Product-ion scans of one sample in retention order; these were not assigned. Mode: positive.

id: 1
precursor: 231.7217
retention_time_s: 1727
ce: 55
msms:
  53.303: 84
  53.790: 92
  73.201: 100
  74.501: 76
  79.360: 89
  87.611: 100
  105.151: 92
  118.713: 100
  178.939: 96

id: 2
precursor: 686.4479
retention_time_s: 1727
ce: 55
msms:
  65.955: 73
  74.036: 85
  373.216: 100
  565.203: 92

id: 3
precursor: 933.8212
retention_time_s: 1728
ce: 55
msms:
  68.936: 75
  112.942: 96
  125.993: 82
  196.207: 78
  209.101: 90
  297.954: 94
  372.381: 94
  623.648: 100
  799.160: 97

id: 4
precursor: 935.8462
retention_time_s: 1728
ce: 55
msms:
  72.368: 77
  76.175: 73
  148.353: 81
  211.098: 99
  226.415: 90
  278.401: 96
  730.487: 100
  773.030: 97

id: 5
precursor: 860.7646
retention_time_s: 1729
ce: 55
msms:
  141.062: 91
  213.230: 91
  538.270: 92
  574.311: 100

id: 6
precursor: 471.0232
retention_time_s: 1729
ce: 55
msms:
  50.965: 62
  55.962: 86
  283.224: 91
  441.262: 100

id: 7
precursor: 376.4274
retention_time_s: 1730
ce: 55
msms:
  53.492: 71
  62.853: 67
  68.756: 74
  110.725: 73
  117.470: 88
  125.378: 75
  140.862: 84
  147.519: 80
  174.436: 78
  306.620: 82
  340.363: 100

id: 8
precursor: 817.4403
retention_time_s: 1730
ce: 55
msms:
  97.021: 100
  305.725: 95
  353.659: 99
  472.530: 97
  739.160: 92

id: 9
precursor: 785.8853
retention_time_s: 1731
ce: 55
msms:
  120.953: 72
  258.126: 91
  308.687: 79
  322.884: 74
  612.082: 94
  640.859: 100
  706.810: 83
  758.165: 86

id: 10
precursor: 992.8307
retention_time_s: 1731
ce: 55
msms:
  78.060: 76
  151.981: 84
  511.194: 100
  704.539: 98

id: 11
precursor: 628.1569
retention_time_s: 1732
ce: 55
msms:
  225.977: 99
  269.322: 94
  411.102: 91
  552.302: 100
  622.256: 94

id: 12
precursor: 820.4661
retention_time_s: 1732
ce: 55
msms:
  57.879: 64
  73.546: 84
  87.849: 89
  92.289: 72
  122.732: 77
  128.797: 71
  238.558: 87
  272.346: 95
  310.142: 89
  755.129: 100

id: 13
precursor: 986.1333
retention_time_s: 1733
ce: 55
msms:
  117.358: 79
  134.248: 97
  139.873: 90
  200.292: 83
  209.967: 100
  242.813: 75
  273.666: 83
  279.579: 94

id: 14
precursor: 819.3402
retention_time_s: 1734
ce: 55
msms:
  57.905: 67
  88.059: 86
  122.011: 80
  302.178: 79
  502.123: 83
  605.057: 85
  621.152: 100
  722.743: 82

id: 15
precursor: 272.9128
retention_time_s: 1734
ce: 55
msms:
  70.036: 95
  73.936: 91
  79.034: 100
  89.885: 93
  229.856: 92

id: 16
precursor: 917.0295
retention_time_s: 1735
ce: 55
msms:
  176.797: 69
  297.250: 82
  436.410: 88
  833.141: 100

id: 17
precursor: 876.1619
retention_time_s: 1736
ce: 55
msms:
  91.987: 94
  205.986: 86
  309.038: 95
  385.233: 95
  459.715: 83
  554.784: 87
  618.976: 100

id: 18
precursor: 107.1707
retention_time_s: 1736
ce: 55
msms:
  62.260: 100

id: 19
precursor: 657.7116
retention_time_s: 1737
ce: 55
msms:
  96.886: 77
  102.747: 100
  224.746: 82
  569.316: 87

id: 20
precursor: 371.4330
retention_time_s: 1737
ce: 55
msms:
  69.632: 83
  78.446: 73
  107.254: 85
  121.722: 88
  168.771: 92
  184.581: 100

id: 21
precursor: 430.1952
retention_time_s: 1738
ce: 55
msms:
  75.029: 67
  82.009: 94
  114.854: 82
  141.992: 100

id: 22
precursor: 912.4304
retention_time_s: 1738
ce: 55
msms:
  93.001: 68
  140.045: 63
  365.391: 100
  379.026: 56
  382.331: 60
  652.835: 69

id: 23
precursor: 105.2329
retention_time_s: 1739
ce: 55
msms:
  83.229: 80
  101.237: 100

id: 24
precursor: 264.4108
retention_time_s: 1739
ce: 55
msms:
  51.780: 66
  58.327: 66
  58.544: 72
  60.421: 71
  64.884: 73
  65.455: 77
  74.855: 75
  104.150: 72
  119.727: 92
  123.813: 86
  131.082: 76
  137.857: 75
  196.650: 87
  214.643: 85
  226.552: 85
  249.424: 100

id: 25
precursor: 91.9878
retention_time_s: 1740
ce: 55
msms:
  52.813: 88
  57.584: 99
  62.452: 88
  63.274: 92
  66.484: 96
  78.975: 100
  83.765: 95

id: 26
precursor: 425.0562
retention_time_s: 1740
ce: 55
msms:
  55.071: 63
  56.150: 66
  66.808: 79
  92.592: 80
  144.391: 92
  171.636: 90
  398.781: 100

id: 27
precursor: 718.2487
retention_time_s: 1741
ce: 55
msms:
  74.878: 82
  78.897: 75
  181.848: 100
  345.211: 98

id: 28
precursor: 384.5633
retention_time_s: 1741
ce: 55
msms:
  51.387: 72
  56.476: 82
  81.365: 98
  86.463: 97
  94.414: 79
  100.827: 98
  101.911: 95
  171.492: 96
  247.451: 100
  319.553: 89

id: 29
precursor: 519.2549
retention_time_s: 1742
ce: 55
msms:
  86.002: 75
  161.003: 100
  243.901: 79
  340.158: 94
  447.096: 83

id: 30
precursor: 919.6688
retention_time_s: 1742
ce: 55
msms:
  114.041: 71
  161.918: 85
  206.870: 68
  331.283: 67
  665.934: 78
  712.531: 100

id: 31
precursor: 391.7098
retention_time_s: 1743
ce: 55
msms:
  55.826: 68
  57.515: 72
  66.388: 69
  70.690: 77
  78.856: 75
  88.175: 91
  88.294: 75
  111.232: 83
  164.623: 87
  168.809: 88
  355.637: 100
  371.911: 99

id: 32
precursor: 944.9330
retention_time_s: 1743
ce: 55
msms:
  117.084: 72
  265.887: 88
  291.735: 77
  342.160: 91
  343.919: 82
  351.431: 77
  511.059: 80
  595.368: 97
  606.660: 94
  713.442: 100
  934.453: 91

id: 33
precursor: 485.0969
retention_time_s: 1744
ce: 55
msms:
  57.434: 67
  58.018: 68
  63.376: 66
  65.563: 73
  72.350: 74
  90.702: 79
  111.602: 73
  127.561: 86
  196.688: 88
  332.738: 93
  366.616: 88
  453.893: 100

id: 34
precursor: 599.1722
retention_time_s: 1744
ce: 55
msms:
  51.243: 76
  68.105: 75
  94.016: 79
  173.094: 100
  536.447: 89

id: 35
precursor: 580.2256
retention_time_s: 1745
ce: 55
msms:
  65.084: 73
  74.161: 68
  74.570: 69
  82.265: 72
  386.984: 100

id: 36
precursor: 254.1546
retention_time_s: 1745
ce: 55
msms:
  67.043: 92
  100.391: 99
  135.939: 100
  207.314: 95

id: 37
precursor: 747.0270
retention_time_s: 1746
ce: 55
msms:
  70.950: 76
  83.922: 78
  127.019: 91
  181.122: 75
  263.832: 83
  322.973: 100

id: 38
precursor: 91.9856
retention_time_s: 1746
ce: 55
msms:
  58.386: 100
  77.815: 95

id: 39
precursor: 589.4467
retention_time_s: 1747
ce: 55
msms:
  54.359: 77
  90.753: 85
  93.022: 82
  111.370: 89
  131.102: 83
  164.643: 90
  325.904: 100

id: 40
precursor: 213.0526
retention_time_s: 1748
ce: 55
msms:
  50.709: 80
  58.542: 87
  61.072: 79
  61.587: 93
  63.003: 72
  74.038: 80
  76.214: 90
  145.331: 82
  156.484: 100

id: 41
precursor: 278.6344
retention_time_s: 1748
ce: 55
msms:
  50.014: 98
  50.875: 77
  53.533: 83
  88.703: 94
  98.447: 98
  102.542: 100
  109.195: 92
  140.062: 92
  155.390: 88
  241.327: 92

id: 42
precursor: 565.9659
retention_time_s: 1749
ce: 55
msms:
  56.734: 81
  58.319: 90
  59.390: 68
  86.846: 75
  95.554: 99
  104.228: 80
  105.310: 78
  133.690: 72
  145.341: 100
  282.664: 84
  437.359: 80

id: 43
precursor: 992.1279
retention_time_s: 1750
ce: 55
msms:
  92.996: 85
  96.955: 85
  106.966: 89
  108.144: 82
  226.886: 86
  948.399: 100

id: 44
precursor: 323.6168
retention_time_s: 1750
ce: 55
msms:
  51.254: 71
  56.305: 69
  56.719: 75
  57.181: 74
  60.912: 78
  79.606: 97
  103.874: 92
  132.755: 100
  244.676: 88

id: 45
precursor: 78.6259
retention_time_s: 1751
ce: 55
msms:
  50.516: 91
  50.844: 69
  56.952: 75
  69.008: 100
  70.235: 78

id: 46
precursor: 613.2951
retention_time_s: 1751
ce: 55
msms:
  55.835: 75
  70.328: 81
  166.829: 92
  345.845: 97
  431.809: 100

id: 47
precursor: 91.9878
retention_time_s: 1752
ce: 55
msms:
  53.115: 76
  73.611: 100
  74.835: 90
  76.769: 94

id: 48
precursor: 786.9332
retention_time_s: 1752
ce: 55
msms:
  60.134: 68
  79.606: 69
  86.702: 73
  95.282: 65
  122.493: 89
  166.408: 88
  175.646: 74
  192.467: 81
  202.628: 70
  250.577: 84
  648.096: 100

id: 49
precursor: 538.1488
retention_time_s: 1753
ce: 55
msms:
  68.538: 72
  75.508: 62
  100.740: 64
  124.511: 100
  141.757: 72
  151.476: 72
  187.862: 78
  191.311: 76

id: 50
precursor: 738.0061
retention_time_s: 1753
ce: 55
msms:
  84.926: 89
  101.088: 79
  203.896: 100
  349.916: 97
  453.789: 94

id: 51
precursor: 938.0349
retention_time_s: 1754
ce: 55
msms:
  69.311: 95
  74.740: 89
  89.535: 90
  137.431: 89
  146.291: 89
  151.922: 88
  169.421: 93
  252.732: 92
  434.742: 100

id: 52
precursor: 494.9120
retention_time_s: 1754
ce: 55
msms:
  50.024: 67
  62.145: 88
  78.569: 84
  81.186: 83
  263.048: 88
  484.755: 100

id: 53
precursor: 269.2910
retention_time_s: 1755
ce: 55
msms:
  53.949: 64
  168.009: 88
  198.204: 100
  227.936: 83

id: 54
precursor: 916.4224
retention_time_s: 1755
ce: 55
msms:
  83.084: 82
  132.825: 92
  260.087: 97
  516.206: 100

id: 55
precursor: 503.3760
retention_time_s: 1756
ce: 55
msms:
  53.070: 67
  73.014: 79
  73.980: 70
  120.969: 79
  132.104: 96
  141.035: 71
  218.794: 80
  278.951: 83
  407.821: 100

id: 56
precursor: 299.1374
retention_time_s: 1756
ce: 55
msms:
  63.916: 83
  75.939: 86
  75.989: 98
  202.147: 100

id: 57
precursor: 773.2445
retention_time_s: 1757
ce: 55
msms:
  188.018: 100
  402.748: 89
  419.401: 85
  495.013: 93
  557.131: 98
  569.931: 93

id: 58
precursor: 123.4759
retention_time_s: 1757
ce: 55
msms:
  54.491: 76
  68.128: 99
  81.624: 92
  116.574: 90
  119.818: 100

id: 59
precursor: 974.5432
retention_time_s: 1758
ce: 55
msms:
  83.272: 88
  95.585: 90
  117.142: 98
  164.313: 88
  289.869: 100
  328.884: 99

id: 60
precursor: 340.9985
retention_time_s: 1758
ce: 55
msms:
  54.221: 100
  75.785: 80
  91.987: 96
  128.360: 79
  129.943: 89
  297.981: 98
  310.466: 91

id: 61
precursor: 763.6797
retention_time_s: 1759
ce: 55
msms:
  287.143: 83
  338.972: 92
  386.734: 96
  512.780: 100
  655.908: 83
  759.767: 88

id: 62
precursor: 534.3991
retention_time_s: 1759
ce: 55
msms:
  50.780: 64
  65.129: 64
  80.545: 72
  92.631: 70
  93.912: 61
  131.321: 76
  162.487: 66
  475.716: 100

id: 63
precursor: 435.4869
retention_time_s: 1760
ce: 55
msms:
  91.044: 87
  137.881: 98
  142.970: 96
  187.935: 100

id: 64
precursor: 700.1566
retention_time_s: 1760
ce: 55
msms:
  52.982: 85
  79.022: 67
  188.070: 80
  239.165: 75
  688.651: 100
  696.084: 89

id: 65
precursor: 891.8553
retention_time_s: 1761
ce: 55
msms:
  83.947: 81
  185.979: 82
  197.839: 100
  203.825: 93
  260.738: 78
  321.158: 97
  440.918: 93
  598.088: 88

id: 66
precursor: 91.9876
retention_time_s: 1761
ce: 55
msms:
  60.051: 87
  75.421: 100
  76.862: 98

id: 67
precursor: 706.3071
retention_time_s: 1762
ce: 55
msms:
  66.054: 78
  116.874: 100
  224.251: 94
  290.097: 87
  407.030: 89

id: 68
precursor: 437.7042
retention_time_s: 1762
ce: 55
msms:
  61.022: 68
  62.067: 79
  83.071: 77
  244.215: 76
  338.338: 100

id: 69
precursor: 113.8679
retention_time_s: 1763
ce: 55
msms:
  53.041: 74
  62.277: 76
  63.689: 94
  64.375: 100

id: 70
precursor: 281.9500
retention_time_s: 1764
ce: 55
msms:
  59.063: 87
  102.878: 90
  184.001: 93
  186.926: 100
  231.003: 86

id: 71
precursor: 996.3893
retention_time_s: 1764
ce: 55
msms:
  71.551: 79
  77.417: 82
  129.811: 90
  193.572: 84
  205.740: 89
  240.565: 100
  250.709: 96
  275.540: 99
  288.162: 97
  728.359: 98

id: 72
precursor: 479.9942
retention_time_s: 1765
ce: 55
msms:
  63.885: 81
  91.980: 82
  94.076: 88
  173.168: 89
  260.080: 85
  262.880: 99
  278.092: 100

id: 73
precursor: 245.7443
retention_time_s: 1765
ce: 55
msms:
  60.935: 93
  63.038: 91
  80.899: 100
  193.147: 98

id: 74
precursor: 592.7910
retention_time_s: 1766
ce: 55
msms:
  62.772: 81
  98.778: 100

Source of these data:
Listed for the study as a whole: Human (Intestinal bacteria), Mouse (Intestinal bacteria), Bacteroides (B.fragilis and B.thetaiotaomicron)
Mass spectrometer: Thermo Q-Exactive HF
Preparation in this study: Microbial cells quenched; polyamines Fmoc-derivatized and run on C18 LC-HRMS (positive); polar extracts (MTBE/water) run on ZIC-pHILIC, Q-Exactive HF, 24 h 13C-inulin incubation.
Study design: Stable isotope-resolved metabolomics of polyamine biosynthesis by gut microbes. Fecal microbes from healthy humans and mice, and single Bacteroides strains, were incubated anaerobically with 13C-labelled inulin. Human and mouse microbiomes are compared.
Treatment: 13C-labelled inulin tracer
Material: microbial cells
Method: Fmoc-derivatization-LC-HRMS
Time: 24 h
Project: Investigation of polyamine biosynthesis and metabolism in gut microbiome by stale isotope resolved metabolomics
